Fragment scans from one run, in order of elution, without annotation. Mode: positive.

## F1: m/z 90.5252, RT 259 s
79.016	942
82.017	324
88.002	324
88.023	999

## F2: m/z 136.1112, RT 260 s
135.053	119
135.101	94
136.076	168
136.111	999

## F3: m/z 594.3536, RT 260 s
89.062	607
144.073	519
155.096	639
166.089	519
168.111	535
177.113	575
232.132	999
254.156	519
257.154	527
453.135	527
461.271	543
533.196	527
591.746	527
592.324	991

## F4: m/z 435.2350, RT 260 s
97.033	357
165.050	329
171.108	385
189.030	380
189.120	329
250.155	352
287.110	368
293.130	380
295.155	329
408.130	318
415.245	329
432.150	363
433.257	999
435.235	464

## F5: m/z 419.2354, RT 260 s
103.078	335
123.046	351
155.107	373
169.202	346
191.107	324
197.048	346
266.141	329
358.131	351
373.958	362
385.433	340
394.116	423
409.120	417
417.239	357
419.239	999

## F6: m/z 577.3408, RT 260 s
89.057	787
95.085	875
162.084	812
188.101	875
217.110	774
218.093	849
251.113	787
265.144	937
266.138	962
338.089	812
349.190	862
559.327	787
566.068	849
575.663	999

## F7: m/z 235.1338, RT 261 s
86.099	546
97.100	546
135.082	999
145.049	629
145.104	546
164.120	610
175.106	981
175.129	574
191.030	527
194.964	509
203.111	509
209.060	740
219.164	648
229.058	537

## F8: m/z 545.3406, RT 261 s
80.048	450
135.075	457
166.087	404
183.068	404
186.127	417
188.103	417
239.139	715
244.157	589
384.209	523
429.263	562
464.087	424
498.495	450
534.248	437
543.325	999

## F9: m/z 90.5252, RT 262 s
79.012	545
88.020	999

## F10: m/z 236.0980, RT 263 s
86.056	138
97.105	251
99.984	168
125.092	150
129.067	182
149.014	123
175.037	144
176.110	168
189.076	132
205.048	138
225.105	123
227.063	188
227.128	155
236.100	999

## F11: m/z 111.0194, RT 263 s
79.016	959
83.100	166
87.004	420
88.020	999
88.927	143
96.902	246
97.009	222
97.029	412
99.946	95
100.014	270
101.099	95

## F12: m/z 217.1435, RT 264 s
97.099	271
101.056	145
107.084	138
125.096	303
151.108	148
153.090	220
165.054	165
171.099	158
184.077	175
189.120	150
199.135	540
201.139	173
206.086	187
217.143	999

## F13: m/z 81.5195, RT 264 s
79.015	999
79.053	66
79.516	423

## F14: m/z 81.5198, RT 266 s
78.802	375
79.017	999

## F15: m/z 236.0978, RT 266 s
97.100	305
125.091	310
142.002	320
151.052	420
171.105	290
177.092	315
185.066	420
195.064	290
209.046	829
217.180	355
219.205	260
227.055	450
228.070	400
236.098	999

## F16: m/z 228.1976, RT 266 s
87.082	430
90.979	430
93.069	430
113.077	547
123.115	489
145.951	430
147.067	503
157.011	525
158.965	547
186.964	539
187.118	722
188.122	430
211.166	999
228.194	853

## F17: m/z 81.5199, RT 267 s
78.952	483
79.018	999
79.088	290
79.113	234

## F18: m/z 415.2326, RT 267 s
97.100	621
101.060	543
153.091	999
171.102	611
189.095	553
217.893	592
227.125	582
256.063	582
303.081	553
328.183	562
370.163	737
392.730	572
397.216	853
399.237	815

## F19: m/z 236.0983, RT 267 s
105.070	532
129.052	604
150.973	258
152.943	290
154.973	556
168.078	362
171.105	443
175.965	572
176.076	218
193.051	508
194.123	403
209.042	467
227.059	999
236.098	975

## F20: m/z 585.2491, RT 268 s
95.088	175
133.089	158
207.079	163
207.165	154
233.069	237
284.754	179
301.196	158
333.934	149
395.167	220
531.286	172
569.206	161
583.261	193
583.430	154
585.252	999

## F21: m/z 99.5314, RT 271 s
79.023	999
82.115	296
88.019	888

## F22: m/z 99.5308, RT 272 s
79.017	700
80.934	376
97.015	999
97.998	598

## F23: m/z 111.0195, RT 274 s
82.023	239
88.022	999
88.998	261
91.026	231
98.008	216
99.073	242
99.972	67
100.012	220
101.005	138
109.019	220
111.017	168

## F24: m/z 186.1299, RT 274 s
90.870	495
97.964	451
116.904	424
117.982	451
118.963	486
126.960	424
129.964	530
143.956	398
144.137	433
145.111	566
145.956	398
163.115	999
164.123	416
166.975	451

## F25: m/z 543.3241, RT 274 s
177.108	339
178.028	339
346.094	344
368.994	339
395.484	349
433.947	526
498.466	325
498.497	492
498.981	330
500.488	320
507.995	526
509.995	445
519.507	454
543.330	999

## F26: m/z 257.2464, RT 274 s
128.977	509
152.120	363
168.147	999
192.143	427
196.141	663
197.151	745
198.105	608
207.062	454
207.988	445
213.067	500
215.888	490
238.155	372
239.155	554
257.246	572

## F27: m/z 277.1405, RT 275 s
95.088	94
99.984	93
111.113	84
125.130	81
128.986	74
191.104	69
199.059	72
201.047	105
211.977	74
227.068	100
254.064	112
267.012	78
275.151	96
277.141	999

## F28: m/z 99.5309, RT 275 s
79.015	999
79.019	888
82.023	721
88.008	874
88.023	652
97.029	472

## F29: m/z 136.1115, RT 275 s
100.949	104
136.112	999

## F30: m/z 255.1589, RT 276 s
99.122	407
109.094	365
129.099	317
168.150	329
193.071	395
193.165	443
195.139	999
196.132	341
197.121	329
197.157	341
212.965	305
223.109	347
247.124	377
255.161	437

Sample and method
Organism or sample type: Homo sapiens
MS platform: maXis
Sample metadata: material: phone surface swab; method: maXis Impact, ESI positive; time: 4 months after first collection (Time2); extract: ethanol-water (1:1)
Title: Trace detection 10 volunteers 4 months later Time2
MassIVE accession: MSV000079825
